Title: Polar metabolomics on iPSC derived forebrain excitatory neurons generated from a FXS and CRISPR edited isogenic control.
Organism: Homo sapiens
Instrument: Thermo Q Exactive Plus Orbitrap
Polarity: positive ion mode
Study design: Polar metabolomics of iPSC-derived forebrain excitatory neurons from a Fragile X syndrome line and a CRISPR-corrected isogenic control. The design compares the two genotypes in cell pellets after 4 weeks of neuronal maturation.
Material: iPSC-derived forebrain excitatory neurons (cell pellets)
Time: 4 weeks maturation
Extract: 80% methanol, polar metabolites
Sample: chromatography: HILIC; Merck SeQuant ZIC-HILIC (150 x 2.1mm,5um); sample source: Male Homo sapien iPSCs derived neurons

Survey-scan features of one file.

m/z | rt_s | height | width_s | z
132.066 | 483 | 1.1e7 | 6 | -
90.055 | 483 | 8.4e5 | 6 | -
194.085 | 483 | 8.2e5 | 20 | 1
114.066 | 483 | 5.3e5 | 6 | -
156.077 | 485 | 2.0e6 | 7 | -
86.061 | 485 | 1.4e6 | 7 | -
110.072 | 486 | 8.1e5 | 9 | -
258.110 | 488 | 4.3e7 | 13 | 1
132.066 | 488 | 1.4e7 | 9 | 1
280.092 | 490 | 1.1e7 | 13 | 1
296.066 | 490 | 6.9e5 | 12 | -
491.180 | 490 | 5.9e5 | 12 | 1
132.077 | 492 | 8.5e7 | 13 | 1
133.080 | 492 | 3.9e6 | 6 | 1
133.074 | 492 | 8.9e5 | 6 | -
105.111 | 492 | 8.5e5 | 10 | 1
90.055 | 493 | 5.6e6 | 13 | 1
114.066 | 493 | 2.4e6 | 10 | 1
83.061 | 493 | 5.4e5 | 13 | -
139.018 | 493 | 5.1e5 | 26 | -
74.097 | 495 | 4.4e6 | 16 | -
86.097 | 495 | 1.4e6 | 23 | -
131.118 | 495 | 9.0e5 | 13 | -
130.159 | 495 | 7.8e5 | 17 | -
72.081 | 495 | 7.7e5 | 46 | -
132.073 | 495 | 4.8e5 | 6 | -
129.066 | 496 | 2.5e6 | 10 | 1
217.129 | 496 | 4.8e5 | 16 | -
83.061 | 498 | 6.1e5 | 30 | -
104.107 | 501 | 1.2e7 | 7 | 1
123.055 | 501 | 1.4e6 | 7 | -
130.159 | 501 | 7.6e5 | 12 | -
101.071 | 501 | 5.0e5 | 6 | 1
84.045 | 502 | 5.1e6 | 7 | 1
120.066 | 502 | 1.4e6 | 16 | -
131.118 | 502 | 1.3e6 | 7 | 1
123.040 | 502 | 6.2e5 | 30 | -
169.058 | 503 | 2.5e6 | 13 | 1
95.061 | 503 | 5.5e5 | 29 | -
151.048 | 503 | 4.7e5 | 14 | -
147.076 | 505 | 3.2e7 | 13 | 1
130.050 | 505 | 3.2e7 | 13 | 1
84.045 | 505 | 7.3e6 | 16 | 1
148.080 | 505 | 1.8e6 | 13 | 1
664.116 | 505 | 1.2e6 | 13 | 1
114.066 | 505 | 1.2e6 | 19 | -
101.071 | 505 | 6.9e5 | 12 | 1
74.097 | 506 | 4.4e6 | 7 | -
171.076 | 506 | 8.0e5 | 13 | 1
191.040 | 506 | 6.3e5 | 16 | 1
111.092 | 506 | 4.9e5 | 38 | -
123.055 | 508 | 1.8e6 | 15 | 1
136.062 | 508 | 1.3e6 | 30 | -
146.092 | 509 | 9.5e5 | 13 | 1
576.193 | 511 | 8.7e5 | 20 | 1
365.105 | 512 | 2.1e6 | 20 | 1
133.061 | 512 | 5.4e5 | 15 | 1
123.040 | 515 | 7.9e5 | 13 | -
104.071 | 516 | 5.8e6 | 6 | -
132.077 | 516 | 3.7e6 | 13 | -
88.076 | 516 | 2.9e6 | 32 | -
87.044 | 516 | 2.1e6 | 6 | -
131.118 | 516 | 7.7e5 | 29 | -
74.097 | 518 | 5.0e6 | 7 | -
136.062 | 518 | 1.7e6 | 16 | -
90.092 | 518 | 8.4e5 | 20 | -
120.066 | 518 | 5.8e5 | 23 | -
95.061 | 519 | 5.3e5 | 9 | -
111.056 | 519 | 4.6e5 | 7 | 1
86.061 | 521 | 4.0e6 | 7 | 1
139.018 | 521 | 5.8e5 | 75 | 1
111.092 | 522 | 5.0e5 | 12 | -
104.071 | 525 | 1.4e7 | 10 | 1
87.045 | 525 | 5.3e6 | 13 | 1
86.061 | 525 | 4.9e6 | 12 | 1
308.091 | 525 | 9.6e5 | 16 | 1
105.074 | 525 | 6.2e5 | 14 | 1
136.062 | 527 | 1.2e6 | 26 | -
130.159 | 527 | 8.9e5 | 20 | -
250.051 | 528 | 1.6e6 | 17 | 1
90.092 | 528 | 7.1e5 | 33 | -
95.061 | 528 | 6.1e5 | 49 | -
156.077 | 530 | 1.8e7 | 17 | 1
110.072 | 530 | 5.5e6 | 16 | 1
102.055 | 530 | 2.2e6 | 13 | 1
157.080 | 530 | 1.1e6 | 17 | 1
83.061 | 530 | 7.5e5 | 14 | 1
113.108 | 530 | 6.7e5 | 46 | -
192.024 | 530 | 5.0e5 | 12 | -
106.050 | 531 | 2.8e6 | 13 | 1
220.019 | 531 | 6.4e5 | 11 | 1
238.045 | 531 | 5.8e5 | 11 | -
148.060 | 532 | 2.6e7 | 11 | 1
130.050 | 532 | 1.0e7 | 11 | 1
216.063 | 532 | 6.9e5 | 11 | -
198.037 | 532 | 5.2e5 | 9 | -
84.045 | 534 | 6.1e6 | 11 | 1
399.144 | 534 | 1.8e6 | 13 | 1
87.045 | 535 | 7.5e5 | 9 | -
111.092 | 535 | 5.2e5 | 14 | -
